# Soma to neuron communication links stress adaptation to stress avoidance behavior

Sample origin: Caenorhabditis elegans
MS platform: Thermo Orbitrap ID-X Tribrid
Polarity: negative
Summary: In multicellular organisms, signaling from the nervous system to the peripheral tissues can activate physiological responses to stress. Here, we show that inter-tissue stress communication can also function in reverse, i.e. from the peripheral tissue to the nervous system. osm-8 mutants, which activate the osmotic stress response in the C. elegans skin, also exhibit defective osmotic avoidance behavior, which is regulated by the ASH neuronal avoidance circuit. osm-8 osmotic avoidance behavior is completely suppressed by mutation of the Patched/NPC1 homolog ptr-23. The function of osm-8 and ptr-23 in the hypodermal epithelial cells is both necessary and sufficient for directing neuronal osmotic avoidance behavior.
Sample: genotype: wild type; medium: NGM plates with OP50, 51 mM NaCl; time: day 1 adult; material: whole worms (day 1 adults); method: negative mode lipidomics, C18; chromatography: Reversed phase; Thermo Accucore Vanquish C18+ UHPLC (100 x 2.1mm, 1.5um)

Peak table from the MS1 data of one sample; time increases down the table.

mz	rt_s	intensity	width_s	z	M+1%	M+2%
429.176	828	7.3e4	341	-	-	-
485.275	828	5.9e4	332	-	-	-
529.301	828	5.6e4	34	-	-	-
267.160	828	5.5e4	75	-	-	-
261.170	828	5.3e4	53	-	-	-
448.227	828	5.2e4	35	-	-	-
404.200	828	5.2e4	35	-	-	-
811.523	828	4.8e4	6	-	-	-
416.021	828	4.8e4	78	-	-	-
1498.063	830	2.9e5	8	1	111	-
401.181	830	1.8e5	238	-	-	-
939.664	830	1.3e5	8	-	-	-
301.093	830	6.4e4	134	-	-	-
507.281	830	6.3e4	17	-	-	-
730.539	830	5.9e4	8	-	-	-
577.286	830	5.3e4	17	-	-	-
520.284	830	5.0e4	12	-	-	-
509.260	830	4.8e4	37	-	-	-
357.191	831	2.4e5	855	-	-	-
1466.058	831	1.8e5	6	1	112	49
535.276	831	1.3e5	125	-	-	-
487.218	831	7.5e4	167	-	-	-
487.291	831	7.4e4	65	-	-	-
549.291	831	7.1e4	125	-	-	-
519.317	831	6.5e4	38	-	-	-
420.231	831	5.8e4	133	-	-	-
393.212	831	5.7e4	96	-	-	-
437.239	831	4.8e4	53	-	-	-
1492.073	833	1.4e5	6	1	103	-
545.296	833	1.0e5	23	-	-	-
353.269	833	8.3e4	630	-	-	-
509.457	833	7.8e4	6	-	-	-
474.286	833	5.9e4	99	-	-	-
589.322	833	5.7e4	46	-	-	-
603.338	833	4.9e4	15	-	-	-
629.499	834	2.7e5	8	1	42	-
417.212	834	2.7e5	825	-	-	-
545.457	834	2.3e5	11	1	39	-
798.525	834	1.6e5	15	1	47	-
800.582	834	7.3e4	8	-	-	-
373.259	834	5.2e4	20	-	-	-
345.119	834	5.1e4	61	-	-	-
742.504	836	1.4e5	6	-	-	-
1434.054	836	1.4e5	11	1	81	-
299.222	836	9.5e4	504	-	-	-
623.489	836	7.9e4	23	-	-	-
311.113	836	6.1e4	116	-	-	-
499.327	836	5.8e4	97	-	-	-
559.275	836	5.6e4	32	-	-	-
774.565	837	2.6e5	8	1	43	-
798.563	837	2.0e5	9	-	-	-
473.283	837	1.8e5	117	-	-	-
1490.116	837	1.4e5	9	1	98	-
716.481	837	8.2e4	8	-	-	-
353.306	837	5.6e4	46	-	-	-
446.247	837	5.4e4	11	-	-	-
772.549	839	3.9e5	9	1	41	-
824.541	839	3.4e5	12	1	51	-
713.556	839	1.4e5	6	-	-	-
790.404	839	8.1e4	11	-	-	-
515.322	839	7.0e4	356	-	-	-
791.406	839	6.7e4	9	-	-	-
499.291	839	6.1e4	67	-	-	-
453.394	839	5.1e4	34	-	-	-
491.213	839	4.8e4	41	-	-	-
497.311	839	4.8e4	17	-	-	-
389.254	839	4.7e4	21	-	-	-
727.409	840	3.1e5	14	1	64	26
302.165	840	2.7e5	14	1	19	-
803.627	840	2.2e5	9	1	52	-
673.504	840	1.2e5	12	1	51	-
517.301	840	1.1e5	122	-	-	-
299.259	840	7.6e4	62	-	-	-
781.554	840	7.3e4	15	-	-	-
818.590	840	5.5e4	6	-	-	-
411.202	840	5.2e4	136	-	-	-
461.311	840	4.9e4	11	-	-	-
914.609	842	8.0e4	17	1	59	-
467.374	842	6.2e4	94	-	-	-
836.542	842	5.5e4	11	-	-	-
471.332	842	4.7e4	18	-	-	-
319.176	843	1.2e5	752	-	-	-
762.543	843	7.9e4	14	1	69	-
409.332	843	4.7e4	24	-	-	-
598.541	845	1.4e5	8	1	46	-
796.585	845	1.0e5	8	-	-	-
812.580	845	7.7e4	21	1	61	-
439.379	845	4.7e4	34	-	-	-
271.155	846	1.2e5	656	-	-	-
830.591	846	6.7e4	9	-	-	-
395.316	846	6.6e4	245	-	-	-
926.609	848	2.6e5	9	1	64	-
699.534	848	7.2e4	6	-	-	-
847.581	848	6.8e4	8	-	-	-
784.585	848	5.1e4	11	-	-	-
736.528	849	3.6e5	11	1	47	-
615.520	849	2.2e5	8	-	-	-
738.544	849	1.9e5	9	1	46	-
649.504	849	7.5e4	15	-	-	-
337.236	849	5.7e4	21	-	-	-
